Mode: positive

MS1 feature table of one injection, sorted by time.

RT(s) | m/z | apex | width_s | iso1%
394 | 145.935 | 1.4e1 | 9 | -
395 | 156.967 | 1.3e1 | 5 | -
395 | 140.993 | 7.1e0 | 6 | -
395 | 145.951 | 9.7e0 | 4 | -
396 | 567.312 | 8.1e0 | 3 | -
398 | 187.966 | 9.1e0 | 3 | -
398 | 115.965 | 1.8e1 | 12 | -
399 | 154.994 | 2.9e1 | 5 | -
399 | 130.011 | 1.0e1 | 13 | -
399 | 117.963 | 9.1e0 | 5 | -
400 | 117.937 | 8.1e0 | 7 | -
401 | 100.011 | 6.1e0 | 2 | -
401 | 125.978 | 5.1e0 | 5 | -
401 | 101.508 | 4.1e0 | 6 | -
402 | 144.982 | 6.1e0 | 5 | -
402 | 140.998 | 1.0e1 | 5 | -
403 | 111.523 | 1.2e1 | 8 | -
403 | 185.982 | 1.1e1 | 5 | -
403 | 557.173 | 1.1e1 | 4 | -
403 | 113.013 | 7.1e0 | 3 | -
404 | 258.884 | 1.1e1 | 7 | -
404 | 201.005 | 9.6e0 | 11 | -
404 | 149.960 | 6.1e0 | 5 | -
404 | 980.222 | 3.0e0 | 5 | -
404 | 115.969 | 2.1e1 | 11 | -
405 | 137.965 | 8.1e0 | 4 | -
406 | 158.004 | 2.3e1 | 10 | -
406 | 112.965 | 1.3e1 | 4 | -
406 | 303.886 | 1.0e1 | 5 | -
406 | 126.951 | 5.9e0 | 5 | -
406 | 242.881 | 4.3e0 | 5 | -
406 | 840.267 | 3.0e0 | 4 | -
408 | 182.979 | 2.1e1 | 5 | -
408 | 112.523 | 8.1e0 | 5 | -
409 | 154.997 | 2.9e1 | 8 | -
409 | 100.509 | 1.7e1 | 13 | -
409 | 1704.881 | 5.1e0 | 3 | -
410 | 169.982 | 1.9e1 | 2 | -
410 | 113.017 | 7.1e0 | 5 | -
410 | 959.257 | 3.0e0 | 4 | -
